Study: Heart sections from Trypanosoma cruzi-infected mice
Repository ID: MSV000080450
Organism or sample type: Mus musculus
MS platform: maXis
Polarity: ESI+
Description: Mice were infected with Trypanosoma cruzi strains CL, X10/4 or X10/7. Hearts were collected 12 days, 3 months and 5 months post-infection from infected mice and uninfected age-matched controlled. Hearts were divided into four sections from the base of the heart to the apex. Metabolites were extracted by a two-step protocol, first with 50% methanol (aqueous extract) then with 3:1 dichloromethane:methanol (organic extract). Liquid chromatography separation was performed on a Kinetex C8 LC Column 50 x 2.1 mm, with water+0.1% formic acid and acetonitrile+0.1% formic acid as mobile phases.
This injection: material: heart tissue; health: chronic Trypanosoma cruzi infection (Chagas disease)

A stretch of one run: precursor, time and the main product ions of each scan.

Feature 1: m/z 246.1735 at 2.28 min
78.038 ... 5, 79.059 ... 10, 81.051 ... 7, 84.084 ... 8, 85.032 ... 100, 85.056 ... 5, 86.099 ... 7, 97.068 ... 9, 105.047 ... 9, 106.055 ... 7, 108.072 ... 31, 119.089 ... 5, 121.067 ... 8, 122.085 ... 7, 123.047 ... 8, 125.038 ... 5, 134.052 ... 16, 139.040 ... 6, 144.107 ... 10, 154.948 ... 6, 158.054 ... 5, 175.078 ... 14

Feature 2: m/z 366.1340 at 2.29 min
79.058 ... 85, 81.073 ... 72, 84.086 ... 90, 85.033 ... 38, 86.100 ... 24, 95.053 ... 27, 103.057 ... 41, 109.069 ... 91, 110.075 ... 50, 120.082 ... 27, 122.063 ... 29, 129.108 ... 24, 149.068 ... 26, 151.077 ... 36, 153.040 ... 29, 173.065 ... 22, 184.077 ... 43, 225.120 ... 100, 226.114 ... 23, 305.085 ... 33, 323.095 ... 26, 364.191 ... 25

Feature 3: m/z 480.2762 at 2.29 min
76.044 ... 14, 84.049 ... 20, 84.084 ... 100, 86.100 ... 78, 102.061 ... 32, 105.049 ... 11, 105.073 ... 14, 111.073 ... 14, 120.083 ... 26, 121.068 ... 25, 125.003 ... 25, 127.092 ... 18, 129.106 ... 39, 130.056 ... 15, 135.047 ... 16, 137.048 ... 13, 157.067 ... 15, 184.076 ... 77, 203.095 ... 15, 238.109 ... 15, 282.145 ... 12, 305.147 ... 11

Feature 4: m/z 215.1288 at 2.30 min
77.012 ... 5, 79.025 ... 10, 79.055 ... 7, 81.074 ... 9, 84.083 ... 7, 100.053 ... 7, 105.035 ... 6, 109.065 ... 7, 110.103 ... 6, 111.046 ... 6, 123.083 ... 13, 133.105 ... 6, 145.012 ... 7, 160.058 ... 6, 169.101 ... 6, 172.120 ... 7, 172.137 ... 9, 176.986 ... 8, 181.088 ... 11, 187.085 ... 5, 198.117 ... 5, 215.130 ... 100

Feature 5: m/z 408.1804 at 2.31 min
79.057 ... 9, 81.075 ... 15, 84.049 ... 9, 84.085 ... 13, 85.031 ... 9, 86.100 ... 70, 91.060 ... 12, 98.991 ... 13, 104.111 ... 20, 105.074 ... 17, 109.101 ... 10, 118.080 ... 11, 119.091 ... 11, 121.037 ... 12, 123.058 ... 18, 125.004 ... 66, 128.061 ... 9, 129.107 ... 10, 181.089 ... 9, 184.077 ... 100, 189.045 ... 9, 267.124 ... 10

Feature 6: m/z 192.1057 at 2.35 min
77.009 ... 2, 91.057 ... 4, 92.062 ... 2, 93.078 ... 2, 95.042 ... 3, 105.074 ... 5, 106.070 ... 5, 107.077 ... 8, 108.085 ... 19, 115.056 ... 2, 121.072 ... 3, 130.082 ... 3, 134.064 ... 7, 147.085 ... 3, 149.087 ... 20, 150.096 ... 32, 164.111 ... 3, 166.165 ... 3, 174.092 ... 6, 181.072 ... 3, 185.021 ... 3, 192.106 ... 100

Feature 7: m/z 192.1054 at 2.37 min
103.029 ... 3, 105.074 ... 5, 107.051 ... 11, 107.073 ... 5, 108.084 ... 14, 109.075 ... 4, 114.962 ... 3, 118.041 ... 3, 119.090 ... 3, 122.100 ... 3, 123.081 ... 5, 125.065 ... 3, 134.063 ... 28, 135.044 ... 6, 139.058 ... 4, 149.087 ... 11, 150.096 ... 32, 155.066 ... 4, 158.075 ... 3, 173.095 ... 3, 181.076 ... 11, 192.105 ... 100

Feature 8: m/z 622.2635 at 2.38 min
79.057 ... 10, 81.037 ... 9, 81.073 ... 14, 84.049 ... 21, 86.101 ... 59, 91.058 ... 20, 95.054 ... 20, 105.047 ... 10, 107.053 ... 15, 120.088 ... 9, 125.003 ... 14, 129.076 ... 15, 133.068 ... 16, 137.050 ... 47, 141.070 ... 11, 147.083 ... 12, 171.084 ... 11, 183.066 ... 9, 184.076 ... 100, 291.149 ... 15, 293.162 ... 9, 622.256 ... 9

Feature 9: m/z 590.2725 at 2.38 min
79.058 ... 22, 81.038 ... 18, 81.076 ... 41, 84.085 ... 29, 86.099 ... 41, 91.058 ... 31, 93.074 ... 40, 98.988 ... 19, 105.075 ... 36, 107.055 ... 22, 107.089 ... 29, 109.069 ... 27, 110.075 ... 18, 117.074 ... 39, 125.003 ... 51, 131.087 ... 17, 135.083 ... 21, 137.051 ... 77, 171.118 ... 17, 184.076 ... 100, 243.091 ... 25, 590.272 ... 20

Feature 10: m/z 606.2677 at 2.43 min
79.059 ... 20, 81.074 ... 23, 86.100 ... 50, 91.057 ... 24, 93.073 ... 26, 95.089 ... 11, 98.988 ... 24, 104.110 ... 44, 105.074 ... 32, 107.052 ... 16, 119.091 ... 15, 120.084 ... 14, 121.068 ... 11, 125.003 ... 38, 129.074 ... 12, 133.105 ... 14, 137.047 ... 16, 143.090 ... 13, 145.105 ... 11, 146.113 ... 10, 171.123 ... 11, 184.077 ... 100

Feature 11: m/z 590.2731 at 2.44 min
79.058 ... 26, 86.100 ... 38, 91.058 ... 21, 93.074 ... 12, 95.053 ... 10, 98.988 ... 27, 104.110 ... 23, 105.073 ... 14, 107.053 ... 11, 107.088 ... 9, 108.048 ... 10, 117.072 ... 12, 119.089 ... 12, 123.085 ... 12, 125.003 ... 27, 129.074 ... 19, 131.088 ... 14, 143.089 ... 13, 145.108 ... 12, 157.104 ... 11, 184.077 ... 100, 590.273 ... 18

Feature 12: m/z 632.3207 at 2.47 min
86.100 ... 41, 87.106 ... 2, 91.057 ... 2, 92.053 ... 6, 93.074 ... 3, 98.987 ... 2, 104.111 ... 21, 108.047 ... 7, 125.003 ... 36, 129.073 ... 3, 156.080 ... 9, 184.077 ... 100, 185.079 ... 8, 245.110 ... 3, 256.100 ... 4, 311.083 ... 8, 312.086 ... 3, 323.151 ... 3, 632.314 ... 4

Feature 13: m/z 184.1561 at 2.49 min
79.058 ... 9, 82.070 ... 10, 82.923 ... 8, 84.084 ... 15, 85.032 ... 11, 85.069 ... 30, 86.070 ... 9, 86.102 ... 11, 95.089 ... 8, 97.043 ... 9, 102.097 ... 9, 109.070 ... 8, 118.975 ... 9, 121.067 ... 8, 123.084 ... 10, 123.118 ... 8, 142.079 ... 16, 144.065 ... 9, 156.142 ... 100, 157.144 ... 32, 161.048 ... 7, 166.104 ... 10

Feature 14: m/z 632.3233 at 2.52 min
81.073 ... 2, 86.100 ... 49, 87.104 ... 4, 91.058 ... 3, 95.088 ... 2, 98.990 ... 3, 104.110 ... 28, 105.072 ... 4, 105.115 ... 2, 109.068 ... 5, 123.085 ... 3, 125.003 ... 31, 166.067 ... 4, 184.077 ... 100, 185.080 ... 12, 256.097 ... 4, 614.320 ... 2, 632.314 ... 6

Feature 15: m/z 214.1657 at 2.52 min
79.025 ... 100, 79.059 ... 10, 81.073 ... 21, 90.862 ... 14, 91.058 ... 31, 93.041 ... 11, 95.020 ... 24, 95.089 ... 17, 96.013 ... 10, 97.040 ... 18, 102.117 ... 10, 107.090 ... 11, 109.105 ... 10, 119.056 ... 18, 129.080 ... 13, 142.981 ... 10, 154.080 ... 10, 171.084 ... 11, 177.089 ... 13, 187.101 ... 14, 191.153 ... 16, 195.143 ... 11

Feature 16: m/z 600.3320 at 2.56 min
79.060 ... 5, 81.072 ... 6, 86.100 ... 46, 91.059 ... 4, 95.089 ... 4, 97.069 ... 7, 98.988 ... 9, 104.111 ... 29, 105.072 ... 3, 123.048 ... 3, 123.086 ... 5, 125.003 ... 40, 125.064 ... 5, 133.103 ... 4, 135.049 ... 3, 173.129 ... 3, 184.077 ... 100, 185.082 ... 7, 582.316 ... 3, 597.302 ... 4, 598.312 ... 5, 600.325 ... 13

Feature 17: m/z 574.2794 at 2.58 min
79.058 ... 59, 81.074 ... 21, 83.054 ... 20, 86.101 ... 64, 91.058 ... 25, 93.073 ... 32, 95.054 ... 22, 95.090 ... 34, 97.069 ... 21, 98.987 ... 47, 104.110 ... 45, 105.073 ... 42, 107.088 ... 22, 109.068 ... 20, 116.062 ... 21, 121.104 ... 22, 125.004 ... 42, 129.069 ... 31, 131.089 ... 28, 155.014 ... 24, 184.077 ... 100, 574.276 ... 21

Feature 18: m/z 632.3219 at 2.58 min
86.100 ... 32, 91.059 ... 4, 98.988 ... 6, 104.111 ... 21, 107.087 ... 2, 123.084 ... 3, 125.004 ... 28, 143.012 ... 3, 184.077 ... 100, 185.082 ... 7, 186.082 ... 3, 224.108 ... 5, 255.128 ... 2, 256.095 ... 3, 368.149 ... 3, 598.312 ... 2, 632.330 ... 6

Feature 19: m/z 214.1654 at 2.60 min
77.008 ... 19, 77.048 ... 13, 79.025 ... 100, 92.054 ... 9, 93.044 ... 16, 97.037 ... 12, 97.053 ... 8, 117.074 ... 15, 118.077 ... 10, 121.104 ... 7, 125.064 ... 8, 131.055 ... 7, 131.091 ... 10, 135.088 ... 8, 141.077 ... 9, 149.105 ... 7, 151.078 ... 7, 155.088 ... 9, 171.123 ... 7, 173.139 ... 27, 174.140 ... 12, 191.147 ... 11

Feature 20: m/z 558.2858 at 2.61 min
79.057 ... 18, 81.074 ... 17, 86.101 ... 63, 91.058 ... 39, 93.073 ... 18, 95.051 ... 15, 95.090 ... 15, 98.988 ... 22, 104.111 ... 25, 105.048 ... 14, 107.053 ... 12, 107.089 ... 11, 117.073 ... 14, 121.105 ... 15, 125.002 ... 46, 129.073 ... 12, 131.087 ... 20, 133.107 ... 18, 143.088 ... 17, 155.014 ... 10, 184.077 ... 100, 197.137 ... 16

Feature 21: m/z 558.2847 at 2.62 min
79.058 ... 48, 81.073 ... 15, 86.100 ... 53, 91.058 ... 45, 93.074 ... 27, 98.988 ... 29, 104.111 ... 25, 105.049 ... 17, 105.074 ... 29, 107.088 ... 15, 117.073 ... 31, 119.090 ... 16, 125.002 ... 48, 128.066 ... 12, 129.074 ... 28, 131.089 ... 22, 141.073 ... 16, 142.082 ... 12, 143.088 ... 12, 155.087 ... 13, 184.076 ... 100, 383.259 ... 19

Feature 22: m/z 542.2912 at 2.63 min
79.058 ... 100, 81.074 ... 36, 86.099 ... 37, 91.058 ... 90, 93.073 ... 37, 95.053 ... 28, 98.988 ... 49, 105.046 ... 44, 105.073 ... 93, 107.089 ... 42, 117.073 ... 85, 119.090 ... 52, 125.004 ... 31, 129.072 ... 60, 131.090 ... 45, 143.088 ... 67, 155.087 ... 28, 184.075 ... 72, 383.262 ... 65, 399.256 ... 38, 524.278 ... 60, 540.271 ... 47

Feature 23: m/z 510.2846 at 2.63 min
79.057 ... 15, 81.038 ... 11, 81.075 ... 28, 84.084 ... 13, 86.100 ... 45, 87.104 ... 11, 95.090 ... 31, 97.068 ... 12, 98.989 ... 33, 104.111 ... 21, 105.074 ... 22, 107.090 ... 11, 121.067 ... 12, 125.004 ... 59, 139.080 ... 12, 151.115 ... 10, 180.143 ... 22, 184.077 ... 100, 252.136 ... 16, 317.252 ... 10, 335.266 ... 30, 476.279 ... 25

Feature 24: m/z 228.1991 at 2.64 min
79.058 ... 21, 81.073 ... 38, 83.054 ... 13, 83.091 ... 23, 85.068 ... 6, 88.080 ... 6, 91.056 ... 10, 93.073 ... 44, 95.046 ... 7, 95.089 ... 100, 96.091 ... 9, 105.048 ... 8, 109.103 ... 22, 119.090 ... 6, 123.120 ... 7, 131.087 ... 8, 142.079 ... 8, 175.154 ... 14, 193.161 ... 10, 198.054 ... 7, 210.189 ... 6, 228.202 ... 7

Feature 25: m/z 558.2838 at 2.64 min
79.058 ... 55, 81.074 ... 24, 86.100 ... 58, 91.058 ... 79, 95.090 ... 19, 98.989 ... 25, 104.110 ... 40, 105.048 ... 22, 105.073 ... 29, 117.074 ... 23, 119.089 ... 20, 125.003 ... 37, 128.066 ... 15, 129.056 ... 13, 129.074 ... 30, 131.089 ... 21, 135.083 ... 14, 145.104 ... 12, 155.091 ... 14, 184.076 ... 100, 383.261 ... 17, 524.283 ... 16

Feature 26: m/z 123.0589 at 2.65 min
78.039 ... 9, 79.059 ... 11, 80.052 ... 40, 81.073 ... 19, 93.076 ... 7, 96.046 ... 45, 104.058 ... 8, 108.059 ... 9, 123.059 ... 100

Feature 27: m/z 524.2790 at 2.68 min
79.056 ... 29, 81.074 ... 53, 86.100 ... 60, 91.056 ... 25, 93.073 ... 35, 95.053 ... 30, 97.069 ... 26, 98.984 ... 26, 104.111 ... 76, 105.051 ... 23, 105.074 ... 29, 117.075 ... 35, 118.078 ... 37, 119.079 ... 28, 123.059 ... 23, 123.083 ... 50, 125.003 ... 47, 132.079 ... 22, 181.028 ... 28, 184.078 ... 100, 521.285 ... 32, 522.325 ... 40

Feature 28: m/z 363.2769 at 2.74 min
75.030 ... 15, 79.027 ... 13, 79.059 ... 10, 81.074 ... 16, 91.057 ... 12, 95.053 ... 7, 105.049 ... 7, 113.030 ... 8, 116.059 ... 8, 117.070 ... 9, 121.018 ... 13, 129.073 ... 7, 137.016 ... 16, 138.060 ... 9, 141.074 ... 7, 143.087 ... 9, 153.004 ... 13, 155.022 ... 59, 157.021 ... 11, 168.099 ... 7, 171.016 ... 100, 240.182 ... 8

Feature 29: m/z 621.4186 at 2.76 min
81.075 ... 9, 83.088 ... 4, 85.032 ... 8, 86.100 ... 34, 95.053 ... 4, 95.090 ... 6, 98.988 ... 6, 104.113 ... 6, 111.086 ... 4, 118.091 ... 4, 123.084 ... 12, 125.003 ... 32, 131.090 ... 5, 152.087 ... 5, 183.071 ... 4, 184.076 ... 100, 185.081 ... 7, 223.103 ... 4, 256.099 ... 3, 351.186 ... 4, 619.343 ... 5, 621.418 ... 95

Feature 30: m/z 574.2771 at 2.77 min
79.058 ... 61, 81.073 ... 39, 84.087 ... 14, 85.032 ... 16, 86.100 ... 44, 91.059 ... 37, 95.054 ... 14, 97.067 ... 17, 98.987 ... 14, 105.073 ... 35, 107.087 ... 14, 116.052 ... 19, 119.088 ... 20, 123.085 ... 20, 125.003 ... 60, 129.071 ... 17, 131.092 ... 16, 184.075 ... 100, 185.081 ... 15, 252.086 ... 14, 256.112 ... 14, 291.202 ... 14

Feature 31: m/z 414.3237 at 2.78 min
79.059 ... 2, 81.073 ... 8, 83.088 ... 2, 84.084 ... 2, 85.032 ... 100, 86.034 ... 6, 91.058 ... 3, 95.090 ... 8, 107.089 ... 5, 119.089 ... 17, 129.082 ... 3, 133.073 ... 3, 144.105 ... 7, 184.075 ... 3, 414.324 ... 26

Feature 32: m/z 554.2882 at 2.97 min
77.042 ... 5, 79.058 ... 49, 80.062 ... 6, 81.073 ... 18, 91.058 ... 45, 93.074 ... 30, 95.054 ... 9, 95.090 ... 10, 105.048 ... 13, 105.074 ... 22, 107.089 ... 7, 117.073 ... 21, 119.089 ... 12, 129.072 ... 9, 131.090 ... 14, 133.104 ... 6, 143.089 ... 5, 145.104 ... 10, 354.277 ... 4, 413.271 ... 100, 414.275 ... 23, 554.289 ... 10

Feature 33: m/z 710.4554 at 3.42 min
86.100 ... 28, 104.111 ... 3, 125.003 ... 19, 184.077 ... 100, 185.080 ... 8

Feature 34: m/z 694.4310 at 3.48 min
79.058 ... 3, 81.037 ... 22, 85.105 ... 4, 86.100 ... 34, 95.090 ... 3, 98.987 ... 4, 104.110 ... 2, 117.074 ... 2, 121.069 ... 2, 125.003 ... 25, 135.084 ... 5, 163.079 ... 2, 184.077 ... 100, 185.080 ... 8, 341.308 ... 3, 503.376 ... 25, 504.379 ... 8, 644.387 ... 3

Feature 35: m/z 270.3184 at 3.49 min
83.086 ... 4, 91.057 ... 13, 106.064 ... 8, 172.020 ... 12, 177.096 ... 10, 185.095 ... 14, 187.145 ... 14, 189.117 ... 10, 201.171 ... 8, 270.319 ... 100

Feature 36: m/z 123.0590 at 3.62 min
80.057 ... 41, 81.071 ... 14, 96.052 ... 16, 123.059 ... 100

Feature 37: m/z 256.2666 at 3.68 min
79.058 ... 2, 83.088 ... 1, 84.088 ... 2, 85.069 ... 2, 85.106 ... 1, 88.081 ... 12, 95.088 ... 1, 97.106 ... 2, 100.078 ... 1, 102.093 ... 8, 110.111 ... 1, 112.968 ... 1, 116.111 ... 4, 116.975 ... 1, 125.923 ... 1, 144.144 ... 1, 153.101 ... 1, 166.023 ... 1, 186.187 ... 1, 214.222 ... 1, 228.236 ... 1, 256.267 ... 100

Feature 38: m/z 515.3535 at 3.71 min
78.042 ... 21, 79.058 ... 22, 83.089 ... 56, 86.101 ... 13, 93.074 ... 16, 95.090 ... 18, 97.107 ... 15, 102.041 ... 16, 113.065 ... 15, 114.042 ... 36, 121.108 ... 19, 132.052 ... 13, 142.089 ... 32, 149.076 ... 15, 184.075 ... 16, 237.224 ... 100, 238.232 ... 19, 261.130 ... 35, 308.262 ... 77, 309.265 ... 14, 385.291 ... 62, 497.344 ... 30

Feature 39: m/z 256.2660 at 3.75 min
81.075 ... 9, 84.089 ... 5, 86.054 ... 6, 88.082 ... 23, 94.076 ... 5, 95.056 ... 6, 102.093 ... 13, 107.094 ... 6, 109.106 ... 6, 128.110 ... 4, 130.128 ... 7, 140.972 ... 6, 167.093 ... 4, 179.154 ... 5, 193.195 ... 4, 195.175 ... 5, 219.220 ... 6, 237.219 ... 11, 256.267 ... 100

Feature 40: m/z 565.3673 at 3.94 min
79.059 ... 3, 81.075 ... 5, 85.033 ... 10, 86.100 ... 25, 93.073 ... 7, 95.086 ... 6, 98.064 ... 3, 98.989 ... 4, 104.111 ... 5, 121.103 ... 3, 125.004 ... 35, 184.077 ... 67, 267.135 ... 3, 318.282 ... 3, 360.298 ... 3, 423.317 ... 3, 425.327 ... 21, 426.333 ... 4, 435.299 ... 5, 437.320 ... 4, 563.359 ... 3, 565.367 ... 100

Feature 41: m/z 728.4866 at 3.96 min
86.100 ... 26, 98.987 ... 3, 104.110 ... 2, 125.003 ... 20, 184.076 ... 100, 185.079 ... 6, 728.487 ... 6

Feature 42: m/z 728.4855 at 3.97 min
86.100 ... 30, 104.109 ... 2, 125.003 ... 23, 184.076 ... 100, 185.080 ... 5, 728.487 ... 4

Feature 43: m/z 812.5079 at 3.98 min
86.100 ... 21, 91.057 ... 2, 125.003 ... 15, 184.076 ... 100, 185.080 ... 5

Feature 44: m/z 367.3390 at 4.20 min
79.058 ... 26, 81.074 ... 83, 83.088 ... 16, 91.058 ... 55, 93.075 ... 27, 95.089 ... 74, 105.074 ... 45, 107.088 ... 20, 109.103 ... 17, 117.074 ... 43, 119.090 ... 41, 121.103 ... 26, 129.073 ... 17, 130.081 ... 19, 131.088 ... 63, 133.105 ... 46, 134.108 ... 15, 145.105 ... 100, 147.121 ... 65, 157.104 ... 20, 159.119 ... 38, 367.341 ... 52

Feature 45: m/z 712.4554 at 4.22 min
79.058 ... 17, 81.075 ... 12, 86.100 ... 36, 91.058 ... 31, 93.073 ... 17, 95.053 ... 9, 95.090 ... 10, 105.048 ... 10, 105.073 ... 16, 117.074 ... 9, 121.069 ... 18, 125.003 ... 26, 129.073 ... 19, 131.088 ... 25, 143.090 ... 11, 171.120 ... 15, 184.077 ... 100, 185.079 ... 11, 189.131 ... 13, 571.435 ... 46, 572.440 ... 20, 712.460 ... 20

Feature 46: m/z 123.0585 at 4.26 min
80.053 ... 66, 81.073 ... 8, 84.943 ... 5, 98.983 ... 12, 123.060 ... 100

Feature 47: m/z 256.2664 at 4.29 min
83.087 ... 6, 84.085 ... 19, 96.078 ... 6, 96.092 ... 3, 105.048 ... 3, 110.100 ... 2, 123.081 ... 5, 256.268 ... 100

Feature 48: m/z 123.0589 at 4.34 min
79.056 ... 9, 80.052 ... 28, 106.035 ... 6, 107.032 ... 8, 123.058 ... 100

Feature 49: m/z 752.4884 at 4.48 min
79.058 ... 6, 81.074 ... 5, 86.100 ... 29, 91.058 ... 6, 93.073 ... 3, 95.052 ... 5, 95.088 ... 5, 97.067 ... 5, 105.073 ... 5, 117.074 ... 5, 119.089 ... 9, 125.003 ... 22, 129.074 ... 3, 131.085 ... 3, 141.071 ... 3, 155.015 ... 3, 157.106 ... 3, 184.076 ... 100, 185.080 ... 8, 611.466 ... 14, 612.472 ... 6, 752.487 ... 5

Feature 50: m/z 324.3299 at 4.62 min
83.090 ... 12, 95.090 ... 8, 97.104 ... 12, 105.047 ... 7, 105.074 ... 4, 106.045 ... 11, 119.065 ... 9, 136.119 ... 7, 184.206 ... 10, 269.135 ... 10, 306.314 ... 7, 322.276 ... 7, 322.347 ... 7, 324.331 ... 100

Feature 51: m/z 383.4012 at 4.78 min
79.058 ... 40, 84.092 ... 47, 87.044 ... 16, 91.055 ... 49, 95.089 ... 100, 107.051 ... 30, 113.042 ... 50, 120.057 ... 34, 123.084 ... 54, 123.120 ... 47, 135.049 ... 66, 143.091 ... 43, 145.105 ... 43, 148.079 ... 37, 148.120 ... 33, 159.013 ... 36, 171.108 ... 37, 173.136 ... 29, 174.006 ... 30, 184.123 ... 44, 195.079 ... 46, 367.341 ... 69

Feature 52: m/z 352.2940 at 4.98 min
81.061 ... 13, 82.068 ... 33, 83.073 ... 6, 83.090 ... 8, 86.100 ... 100, 95.052 ... 6, 96.088 ... 11, 97.105 ... 22, 98.073 ... 7, 98.987 ... 33, 104.112 ... 6, 115.077 ... 7, 125.003 ... 80, 140.992 ... 8, 143.015 ... 21, 184.080 ... 48, 185.081 ... 9, 210.193 ... 5, 237.222 ... 6, 264.268 ... 25, 312.335 ... 9, 334.355 ... 8

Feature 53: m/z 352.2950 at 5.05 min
79.058 ... 12, 81.037 ... 7, 81.061 ... 17, 82.069 ... 36, 83.068 ... 4, 86.100 ... 97, 87.106 ... 3, 88.077 ... 3, 91.058 ... 3, 93.074 ... 8, 95.078 ... 3, 96.083 ... 15, 98.987 ... 71, 104.110 ... 8, 105.048 ... 4, 107.089 ... 4, 116.999 ... 3, 125.003 ... 100, 184.077 ... 68, 264.271 ... 28, 265.278 ... 5, 291.062 ... 3

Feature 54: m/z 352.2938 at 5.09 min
79.058 ... 11, 80.055 ... 5, 81.061 ... 14, 81.080 ... 6, 82.069 ... 31, 86.100 ... 71, 94.069 ... 10, 95.074 ... 15, 96.081 ... 7, 98.987 ... 41, 99.105 ... 5, 100.078 ... 10, 104.113 ... 15, 105.049 ... 6, 108.096 ... 5, 117.004 ... 6, 118.001 ... 4, 125.004 ... 100, 171.064 ... 4, 184.078 ... 88, 264.272 ... 20, 265.275 ... 7

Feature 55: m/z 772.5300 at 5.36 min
79.057 ... 2, 81.075 ... 4, 86.100 ... 22, 91.057 ... 3, 93.074 ... 3, 95.089 ... 3, 98.990 ... 2, 105.072 ... 3, 107.088 ... 2, 117.072 ... 2, 125.004 ... 20, 143.012 ... 2, 184.076 ... 100, 185.081 ... 5, 385.273 ... 6, 388.265 ... 2

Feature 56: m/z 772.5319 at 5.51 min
79.058 ... 12, 81.073 ... 11, 86.100 ... 23, 91.058 ... 8, 93.073 ... 8, 95.091 ... 6, 98.988 ... 3, 105.074 ... 6, 107.088 ... 4, 117.073 ... 4, 119.090 ... 8, 125.003 ... 19, 131.088 ... 6, 133.105 ... 3, 184.077 ... 100, 185.081 ... 5, 385.279 ... 24, 386.277 ... 8, 388.260 ... 4, 390.279 ... 4, 627.539 ... 3, 772.532 ... 4

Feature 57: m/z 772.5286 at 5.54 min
79.058 ... 15, 81.073 ... 6, 86.100 ... 16, 91.057 ... 8, 93.073 ... 11, 95.089 ... 10, 98.987 ... 4, 104.109 ... 3, 105.075 ... 7, 117.071 ... 4, 119.089 ... 3, 125.003 ... 18, 129.074 ... 3, 131.088 ... 3, 133.106 ... 6, 143.091 ... 3, 145.106 ... 3, 175.150 ... 3, 184.077 ... 100, 185.081 ... 8, 385.276 ... 20, 386.280 ... 3

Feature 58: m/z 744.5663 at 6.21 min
79.058 ... 6, 81.074 ... 10, 83.089 ... 3, 86.100 ... 29, 91.058 ... 3, 93.074 ... 3, 95.089 ... 10, 105.075 ... 3, 107.090 ... 3, 125.004 ... 17, 184.077 ... 100, 185.081 ... 8, 385.275 ... 3, 601.522 ... 4, 603.534 ... 6, 604.536 ... 3

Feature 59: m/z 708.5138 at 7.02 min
91.058 ... 6, 147.121 ... 14, 184.077 ... 19, 251.050 ... 36, 307.114 ... 9, 327.083 ... 84, 328.087 ... 19, 383.143 ... 84, 384.147 ... 18, 439.206 ... 78, 440.211 ... 16, 441.215 ... 6, 495.270 ... 100, 496.273 ... 19, 497.276 ... 5, 551.329 ... 52, 552.338 ... 20, 607.395 ... 49, 608.398 ... 16, 663.458 ... 25, 664.462 ... 15, 708.523 ... 8

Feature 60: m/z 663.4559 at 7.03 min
91.058 ... 11, 105.073 ... 11, 132.096 ... 6, 147.120 ... 20, 184.077 ... 6, 251.049 ... 32, 307.113 ... 12, 327.082 ... 84, 328.085 ... 20, 329.085 ... 6, 383.145 ... 57, 384.148 ... 18, 385.149 ... 5, 439.208 ... 84, 440.213 ... 21, 495.269 ... 100, 496.268 ... 28, 551.334 ... 57, 552.333 ... 21, 607.395 ... 19, 608.406 ... 10, 663.463 ... 18

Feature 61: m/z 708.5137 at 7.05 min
91.057 ... 4, 147.119 ... 17, 184.077 ... 9, 251.051 ... 22, 252.050 ... 5, 307.112 ... 5, 327.080 ... 73, 328.083 ... 11, 383.144 ... 64, 384.148 ... 17, 439.205 ... 83, 440.211 ... 18, 495.267 ... 100, 496.270 ... 33, 497.276 ... 5, 551.331 ... 51, 552.336 ... 23, 607.396 ... 47, 608.396 ... 19, 663.457 ... 30, 664.462 ... 11, 708.514 ... 17

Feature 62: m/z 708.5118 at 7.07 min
147.120 ... 14, 184.079 ... 7, 251.049 ... 18, 307.109 ... 8, 327.080 ... 64, 328.084 ... 16, 363.173 ... 5, 383.141 ... 69, 384.145 ... 21, 439.204 ... 78, 440.208 ... 18, 441.214 ... 4, 495.268 ... 100, 496.270 ... 26, 497.276 ... 4, 551.327 ... 35, 552.331 ... 13, 607.391 ... 44, 608.396 ... 18, 663.456 ... 25, 664.460 ... 12, 708.514 ... 11

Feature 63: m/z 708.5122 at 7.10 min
91.059 ... 6, 147.121 ... 11, 184.079 ... 9, 251.050 ... 23, 307.114 ... 7, 327.080 ... 66, 328.083 ... 13, 363.175 ... 6, 383.143 ... 77, 384.148 ... 9, 439.205 ... 75, 440.207 ... 21, 441.217 ... 5, 495.267 ... 100, 496.270 ... 31, 551.328 ... 57, 552.336 ... 14, 607.392 ... 56, 608.397 ... 25, 663.454 ... 25, 664.458 ... 11, 708.508 ... 9
